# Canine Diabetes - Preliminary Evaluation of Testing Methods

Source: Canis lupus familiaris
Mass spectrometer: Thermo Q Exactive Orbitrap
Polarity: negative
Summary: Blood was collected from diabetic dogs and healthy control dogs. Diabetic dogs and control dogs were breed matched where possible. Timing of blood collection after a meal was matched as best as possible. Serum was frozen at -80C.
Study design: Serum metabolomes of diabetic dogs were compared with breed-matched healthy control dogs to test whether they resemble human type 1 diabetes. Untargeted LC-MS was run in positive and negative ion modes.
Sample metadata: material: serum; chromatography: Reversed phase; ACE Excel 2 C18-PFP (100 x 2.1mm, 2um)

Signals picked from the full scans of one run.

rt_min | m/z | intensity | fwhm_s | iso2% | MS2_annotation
10.00 | 162.8392 | 6.7e5 | 4 | - |
10.00 | 338.0777 | 5.1e5 | 4 | 37 |
10.02 | 319.1296 | 6.1e5 | 4 | - |
10.12 | 213.0227 | 1.3e6 | 6 | 4 | C9H9O4S-
10.28 | 196.0250 | 2.2e6 | 10 | 1 | C8H6NO5-
10.33 | 186.0560 | 2.1e6 | 3 | - |
10.34 | 91.0032 | 7.6e6 | 973 | - |
10.34 | 369.2280 | 2.5e6 | 4 | 4 | TXB2, C20H34O6 [M-H]-
10.46 | 83.0246 | 6.6e5 | 71 | - |
10.46 | 449.2757 | 5.4e5 | 4 | 5 |
10.46 | 102.9566 | 4.8e5 | 84 | - |
10.49 | 253.1080 | 1.0e6 | 3 | - | C13H17O5-
10.55 | 242.1761 | 2.3e6 | 3 | - |
10.56 | 168.0302 | 5.8e5 | 10 | - | C7H6NO4-
10.57 | 106.0409 | 1.4e6 | 104 | - | C5H4N3-
10.59 | 449.2756 | 5.3e5 | 4 | - |
10.61 | 225.1495 | 8.1e5 | 4 | - | C13H21O3-
10.61 | 227.1288 | 5.4e5 | 4 | - |
10.68 | 335.1248 | 7.8e5 | 4 | - |
10.76 | 369.2280 | 7.6e5 | 4 | 3 | TXB2, C20H34O6 [M-H]-
10.81 | 190.9284 | 6.2e5 | 186 | - |
10.87 | 156.0666 | 3.9e7 | 4 | 1 |
10.87 | 229.1444 | 9.2e5 | 3 | - |
10.87 | 288.0982 | 6.0e5 | 4 | - |
10.87 | 360.0976 | 5.1e5 | 4 | - |
10.87 | 366.1142 | 5.0e5 | 4 | - |
10.88 | 230.1396 | 2.2e7 | 4 | 1 | C11H20NO4-
10.88 | 298.1269 | 3.2e6 | 4 | 2 |
10.92 | 267.1236 | 1.0e6 | 3 | - |
10.95 | 329.2331 | 4.4e6 | 4 | 3 |
10.99 | 556.3253 | 6.4e5 | 7 | - |
11.06 | 329.2331 | 5.0e6 | 3 | 3 |
11.21 | 169.0870 | 1.2e6 | 3 | - | C9H13O3-
11.24 | 213.0153 | 7.3e5 | 8 | 1 |
11.24 | 259.1007 | 6.1e5 | 7 | 4 | C12H19O4S-
11.33 | 275.0594 | 6.2e5 | 6 | 4 |
11.41 | 332.1114 | 3.7e6 | 4 | 2 |
11.41 | 147.0451 | 1.6e6 | 4 | - |
11.41 | 551.2373 | 1.4e6 | 2 | - |
11.41 | 322.0826 | 7.0e5 | 3 | 24 |
11.41 | 394.0820 | 4.8e5 | 4 | - |
11.43 | 190.0509 | 6.9e7 | 4 | 1 | C10H8NO3-
11.43 | 264.1239 | 4.4e7 | 4 | 2 |
11.43 | 529.2554 | 3.2e6 | 2 | - |
11.44 | 568.2663 | 1.8e6 | 3 | - |
11.44 | 590.2483 | 5.7e5 | 3 | - |
11.45 | 303.1349 | 2.6e7 | 3 | 2 |
11.45 | 229.0617 | 2.1e7 | 3 | 1 |
11.45 | 371.1223 | 2.9e6 | 3 | - |
11.45 | 607.2774 | 2.2e6 | 2 | - |
11.45 | 629.2591 | 7.1e5 | 2 | - |
11.64 | 329.2332 | 3.5e6 | 4 | 3 |
11.88 | 102.9566 | 4.7e5 | 99 | - |
12.12 | 293.1758 | 4.7e6 | 3 | 2 |
12.17 | 309.1707 | 8.8e5 | 4 | - | C17H25O5-
12.26 | 112.9856 | 7.1e6 | 648 | - | C2F3O2-
12.53 | 420.2502 | 4.1e6 | 3 | 4 |
12.53 | 410.2215 | 8.4e5 | 3 | 32 |
12.53 | 374.2441 | 7.2e5 | 3 | - |
12.55 | 512.2991 | 6.2e5 | 4 | - | LPC 14:0, C22H46NO7P [M+HCOO]-
12.55 | 586.3147 | 5.7e5 | 3 | 11 | LPC 20:5, C28H48NO7P [M+HCOO]-
12.60 | 239.1288 | 8.7e5 | 4 | - | C13H19O4-
12.67 | 586.3147 | 1.6e6 | 3 | 8 |
12.67 | 311.1863 | 8.0e5 | 3 | - | C17H27O5-
12.76 | 293.1757 | 7.9e6 | 3 | 2 |
12.76 | 361.1631 | 5.5e5 | 3 | - |
12.77 | 315.2538 | 8.8e5 | 3 | - |
12.80 | 538.3148 | 1.4e6 | 7 | 6 |
12.82 | 279.1963 | 1.4e6 | 3 | - |
12.90 | 500.2783 | 1.3e6 | 3 | 5 |
12.95 | 315.2538 | 4.3e6 | 3 | 3 | 9,10-Dihydroxystearic acid, C18H36O4 [M-H]-
12.97 | 564.3305 | 5.1e6 | 3 | 6 | LPC 18:2, C26H50NO7P [M+HCOO]-
12.99 | 588.3305 | 6.2e6 | 3 | 7 | LPC 20:4, C28H50NO7P [M+HCOO]-
12.99 | 163.8973 | 5.3e5 | 65 | - |
13.00 | 612.3304 | 5.1e5 | 4 | - | LPC 22:6, C30H50NO7P [M+HCOO]-
13.03 | 476.2781 | 1.7e6 | 3 | 4 |
13.03 | 524.2780 | 7.6e5 | 4 | - |
13.05 | 500.2782 | 2.6e6 | 3 | 5 |
13.05 | 526.3156 | 5.3e5 | 4 | - |
13.09 | 265.1477 | 5.9e5 | 9 | 4 |
13.10 | 612.3303 | 1.2e6 | 4 | 9 |
13.11 | 588.3303 | 1.2e7 | 4 | 6 | LPC 20:4, C28H50NO7P [M+HCOO]-
13.11 | 173.9260 | 1.1e6 | 16 | - |
13.11 | 129.9363 | 7.8e5 | 15 | - |
13.13 | 564.3305 | 1.7e7 | 4 | 6 | LPC 18:2, C26H50NO7P [M+HCOO]-
13.13 | 293.1758 | 6.6e5 | 4 | - |
13.13 | 632.3179 | 6.3e5 | 5 | 8 |
13.13 | 554.3020 | 5.1e5 | 5 | 34 |
13.21 | 614.3460 | 7.6e5 | 3 | 7 | LPC 22:5, C30H52NO7P [M+HCOO]-
13.25 | 526.2935 | 6.0e5 | 3 | 6 | LPE 22:5, C27H46NO7P [M-H]-
13.27 | 552.3304 | 4.7e5 | 4 | 6 |
13.31 | 194.0820 | 2.0e6 | 4 | - |
13.33 | 590.3460 | 5.5e5 | 4 | 6 | LPC 20:3, C28H52NO7P [M+HCOO]-
13.34 | 614.3461 | 2.6e6 | 4 | 8 | LPC 22:5, C30H52NO7P [M+HCOO]-
13.37 | 540.3303 | 4.9e6 | 4 | 6 |
13.44 | 452.2781 | 1.9e6 | 3 | 5 | LPE 16:0, C21H44NO7P [M-H]-
13.46 | 590.3459 | 2.6e6 | 4 | 7 | LPC 20:3, C28H52NO7P [M+HCOO]-
13.53 | 277.1443 | 1.1e6 | 3 | - |
13.55 | 540.3304 | 2.7e7 | 5 | 6 | LPC 16:0, C24H50NO7P [M+HCOO]-
13.55 | 608.3178 | 9.4e5 | 6 | 7 | C26H52NNaO11P-
13.55 | 530.3019 | 7.9e5 | 6 | 35 |
13.56 | 612.2607 | 1.1e6 | 6 | 12 |
13.57 | 566.3460 | 2.4e6 | 4 | 6 |
13.63 | 478.2938 | 1.1e6 | 3 | - | LPE 18:1, C23H46NO7P [M-H]-
13.69 | 311.1685 | 6.4e5 | 28 | 4 | C17H27O3S-
13.69 | 590.3462 | 5.4e5 | 4 | 8 | LPC 20:3, C28H52NO7P [M+HCOO]-
13.69 | 297.2432 | 5.4e5 | 4 | - |
13.74 | 566.3460 | 1.5e7 | 5 | 6 | LPC 18:1, C26H52NO7P [M+HCOO]-
13.74 | 638.2766 | 9.5e5 | 5 | 12 |
13.74 | 634.3335 | 7.4e5 | 5 | 7 | C28H54NNaO11P-
13.74 | 556.3175 | 5.6e5 | 5 | 37 |
13.82 | 616.3617 | 4.9e5 | 3 | 7 |
13.90 | 165.0407 | 5.1e5 | 4 | - |
13.91 | 554.3459 | 7.4e5 | 7 | 5 |
13.92 | 319.2276 | 1.7e6 | 3 | - | FA 20:4;O, C20H32O3 [M-H]-
13.98 | 221.1545 | 8.4e5 | 3 | - |
14.03 | 115.9208 | 1.1e6 | 254 | - |
14.09 | 554.3461 | 1.8e6 | 5 | 6 |
14.20 | 233.1545 | 8.6e5 | 3 | - |
14.30 | 325.1840 | 5.9e5 | 31 | - | C18H29O3S-
14.32 | 239.0674 | 9.2e5 | 3 | - |
14.39 | 184.9158 | 5.8e5 | 53 | - |
14.45 | 568.3617 | 3.8e6 | 6 | 7 |
14.45 | 299.2589 | 7.4e5 | 3 | - |
14.47 | 480.3094 | 2.7e6 | 4 | 5 |
14.50 | 160.9353 | 6.1e5 | 53 | - |
14.57 | 216.8535 | 7.8e5 | 49 | - |
14.57 | 299.2590 | 5.6e5 | 4 | - |
14.64 | 568.3616 | 2.1e7 | 6 | 7 | LPC 18:0, C26H54NO7P [M+HCOO]-
14.64 | 640.2922 | 1.6e6 | 7 | 13 |
14.64 | 636.3493 | 6.3e5 | 8 | 7 | C28H56NNaO11P-
14.64 | 558.3333 | 5.8e5 | 7 | 38 |
14.81 | 239.0594 | 6.6e5 | 4 | - |
15.23 | 250.1447 | 1.4e6 | 3 | - |
15.26 | 826.5605 | 6.9e5 | 93 | - |
15.30 | 117.9286 | 4.7e6 | 204 | - |
15.49 | 854.5918 | 2.4e6 | 138 | - | PC 38:4, C46H84NO8P [M+HCOO]-
15.56 | 118.9268 | 1.1e6 | 195 | - |
15.67 | 239.0595 | 6.6e5 | 5 | - |
15.74 | 327.2328 | 5.4e5 | 4 | - |
15.97 | 303.2328 | 2.7e6 | 4 | 3 |
16.20 | 114.9342 | 2.1e6 | 195 | - |
16.22 | 106.0409 | 3.1e6 | 82 | - | C5H4N3-
16.22 | 83.0246 | 5.6e5 | 11 | - |
16.72 | 184.9158 | 6.2e5 | 139 | - |
16.74 | 830.5919 | 1.7e6 | 126 | 19 | PC 36:2, C44H84NO8P [M+HCOO]-
16.79 | 101.9335 | 7.6e5 | 219 | - |
16.80 | 216.8535 | 1.0e6 | 139 | - |
16.81 | 134.8946 | 2.6e6 | 141 | - |
16.81 | 132.8679 | 1.5e6 | 67 | - |
16.81 | 136.8914 | 8.7e5 | 141 | 14 |
16.81 | 145.9233 | 6.4e5 | 224 | - |
16.83 | 116.9285 | 4.0e7 | 205 | - |
16.83 | 100.9334 | 5.8e6 | 220 | - |
16.83 | 136.8628 | 5.8e5 | 52 | - |
16.87 | 144.9234 | 5.8e6 | 227 | - |
16.88 | 134.8654 | 1.6e6 | 59 | - |
16.89 | 135.9709 | 7.9e5 | 90 | - |
16.89 | 160.9354 | 6.5e5 | 51 | - |
16.89 | 100.9606 | 4.9e5 | 133 | - |
16.93 | 146.9231 | 9.5e5 | 290 | - |
16.94 | 192.9286 | 8.6e5 | 232 | - |
16.94 | 149.9944 | 4.8e5 | 125 | - |
16.98 | 802.5603 | 5.9e5 | 9 | - |
17.03 | 83.0246 | 2.3e7 | 4 | - |
17.03 | 131.0363 | 2.1e7 | 3 | 2 | C6H3N4-
17.03 | 106.0409 | 1.4e7 | 4 | 1 |
17.03 | 92.0250 | 9.9e6 | 6 | 1 |
17.03 | 122.0360 | 5.3e6 | 4 | - |
17.03 | 110.0359 | 4.4e6 | 3 | - | C4H4N3O-
17.03 | 145.0519 | 4.0e6 | 4 | - | C7H5N4-
17.03 | 133.0519 | 3.6e6 | 3 | - |
17.03 | 105.0331 | 3.4e6 | 6 | - |
17.03 | 107.0361 | 3.3e6 | 4 | 16 |
17.03 | 130.0285 | 3.2e6 | 4 | - |
17.03 | 119.0488 | 2.5e6 | 7 | 22 |
17.03 | 108.0202 | 2.2e6 | 5 | 4 |
17.03 | 170.0473 | 2.0e6 | 4 | - | C8H4N5-
17.03 | 147.0312 | 1.8e6 | 3 | 7 |
17.03 | 172.0629 | 1.8e6 | 3 | - |
17.03 | 158.0471 | 1.8e6 | 4 | - | C7H4N5-
17.03 | 120.0566 | 1.5e6 | 4 | - |
17.03 | 149.0468 | 1.3e6 | 3 | - | C6H5N4O-
17.03 | 99.0197 | 1.3e6 | 3 | - |
17.03 | 119.0364 | 1.1e6 | 5 | - |
17.03 | 95.0247 | 9.8e5 | 5 | - |
17.03 | 184.0628 | 8.6e5 | 4 | - | C9H6N5-
17.03 | 82.0168 | 8.6e5 | 5 | - |
17.03 | 161.0468 | 8.6e5 | 4 | - |
17.03 | 159.0676 | 8.2e5 | 4 | - |
17.03 | 124.0153 | 7.9e5 | 3 | - |
17.03 | 132.0442 | 7.9e5 | 3 | - |
17.03 | 135.0313 | 7.6e5 | 3 | - |
17.03 | 147.0676 | 7.3e5 | 3 | - |
17.03 | 146.0474 | 7.2e5 | 4 | - |
17.03 | 134.0598 | 7.2e5 | 3 | - |
17.03 | 123.0313 | 6.5e5 | 3 | - |
17.03 | 174.0421 | 6.4e5 | 3 | - |
17.03 | 108.0566 | 6.4e5 | 3 | - |
17.03 | 197.0581 | 6.3e5 | 3 | - |
17.03 | 124.0516 | 5.9e5 | 6 | - |
17.03 | 136.0516 | 5.6e5 | 4 | - |
17.03 | 109.0280 | 5.5e5 | 3 | - |
17.03 | 133.0156 | 5.4e5 | 4 | - |
17.05 | 90.0094 | 1.2e7 | 6 | - |
17.05 | 117.0207 | 7.7e6 | 5 | 28 | C5HN4-
17.05 | 118.0411 | 5.8e6 | 6 | 21 |
17.05 | 120.0204 | 4.1e6 | 7 | 4 | C5H2N3O-
17.05 | 143.0363 | 3.5e6 | 5 | - | C7H3N4-
17.05 | 144.0441 | 2.8e6 | 5 | - |
17.05 | 104.0252 | 2.8e6 | 6 | 13 |
17.05 | 157.0519 | 2.7e6 | 5 | 14 | C8H5N4-
17.05 | 93.0091 | 2.3e6 | 6 | - |
17.05 | 134.0360 | 2.0e6 | 5 | 4 | C6H4N3O-
17.05 | 156.0316 | 1.9e6 | 4 | - |
17.05 | 121.0281 | 1.7e6 | 6 | - |
17.05 | 182.0473 | 1.1e6 | 4 | - | C9H4N5-
17.05 | 132.0567 | 1.0e6 | 5 | - | C7H6N3-
17.05 | 159.0312 | 1.0e6 | 5 | - |
17.05 | 80.0011 | 8.9e5 | 7 | - |
17.05 | 107.0124 | 7.4e5 | 5 | - |
17.05 | 144.0319 | 7.0e5 | 4 | - |
17.05 | 129.0208 | 6.7e5 | 5 | - |
17.05 | 145.0156 | 6.4e5 | 5 | - |
17.05 | 158.0601 | 5.8e5 | 5 | - |
17.05 | 133.0282 | 5.6e5 | 4 | - |
17.05 | 150.0308 | 5.5e5 | 5 | - |
17.05 | 173.0468 | 5.4e5 | 4 | - | C8H5N4O-
17.06 | 116.0254 | 1.8e7 | 4 | 2 | C6H2N3-
17.06 | 89.0141 | 7.4e6 | 6 | - |
17.06 | 141.0207 | 5.9e6 | 4 | 7 | C7HN4-
17.06 | 130.0410 | 5.2e6 | 5 | - | C7H4N3-
17.06 | 103.0174 | 4.4e6 | 5 | 5 |
17.06 | 114.0098 | 4.1e6 | 3 | 6 |
17.06 | 155.0364 | 3.9e6 | 4 | - | C8H3N4-
17.06 | 140.0254 | 3.1e6 | 3 | 9 |
17.06 | 129.0333 | 3.1e6 | 4 | - |
17.06 | 118.0047 | 2.7e6 | 4 | - |
17.06 | 128.0255 | 2.6e6 | 4 | - |
17.06 | 91.0298 | 2.6e6 | 5 | - |
17.06 | 142.0410 | 2.5e6 | 3 | - | C8H4N3-
17.06 | 115.0302 | 2.3e6 | 4 | - |
17.06 | 128.0130 | 2.2e6 | 4 | 18 |
17.06 | 132.0204 | 2.2e6 | 4 | 7 |
17.06 | 142.0160 | 1.8e6 | 4 | - |
17.06 | 107.0249 | 1.6e6 | 5 | - | C5H3N2O-
17.06 | 102.0096 | 1.6e6 | 4 | - |
17.06 | 167.0363 | 1.5e6 | 3 | - |
17.06 | 127.0177 | 1.5e6 | 4 | 11 |
17.06 | 144.0203 | 1.4e6 | 4 | 21 | C7H2N3O-
17.06 | 154.0285 | 1.4e6 | 4 | - |
17.06 | 142.0285 | 1.2e6 | 4 | - |
17.06 | 169.0520 | 1.2e6 | 4 | - |
17.06 | 168.0318 | 1.1e6 | 4 | - |
17.06 | 146.0360 | 1.1e6 | 4 | - |
17.06 | 165.0206 | 1.0e6 | 3 | - |
17.06 | 168.0443 | 1.0e6 | 3 | - |
17.06 | 144.0565 | 9.5e5 | 4 | - |
17.06 | 154.0411 | 9.2e5 | 3 | - |
17.06 | 158.0362 | 9.1e5 | 4 | - |
17.06 | 166.0159 | 8.9e5 | 4 | - |
17.06 | 181.0520 | 8.1e5 | 3 | - |
17.06 | 104.0127 | 8.0e5 | 5 | - |
17.06 | 132.0320 | 7.9e5 | 5 | - |
17.06 | 121.0044 | 7.3e5 | 6 | - |
17.06 | 102.0221 | 7.3e5 | 5 | - |
17.06 | 169.0399 | 7.0e5 | 4 | - |
17.06 | 145.0283 | 6.7e5 | 4 | - |
17.06 | 180.0317 | 6.5e5 | 3 | - |
17.06 | 143.0487 | 6.4e5 | 4 | - |
17.06 | 194.0472 | 6.0e5 | 4 | - | C10H4N5-
17.06 | 179.0363 | 5.8e5 | 3 | - |
17.06 | 109.0042 | 5.5e5 | 6 | - |
17.06 | 145.0399 | 5.4e5 | 5 | - |
17.06 | 156.0447 | 5.0e5 | 4 | - |
17.06 | 79.0171 | 5.0e5 | 7 | - |
17.06 | 196.0629 | 5.0e5 | 4 | - | C10H6N5-
17.06 | 156.0567 | 4.9e5 | 4 | - |
17.06 | 123.0201 | 4.9e5 | 7 | 8 |
17.06 | 140.0132 | 4.7e5 | 3 | - |
17.07 | 117.0332 | 1.8e6 | 6 | - |
17.07 | 113.0145 | 1.5e6 | 5 | 20 |
17.07 | 88.0063 | 1.0e6 | 3 | - |
17.07 | 124.0278 | 8.8e5 | 7 | 39 |
17.07 | 79.0296 | 8.5e5 | 7 | - |
17.08 | 111.0199 | 4.7e5 | 8 | - | C4H3N2O2-
17.09 | 85.0039 | 5.1e5 | 7 | - |
17.10 | 88.0063 | 7.5e5 | 3 | - |
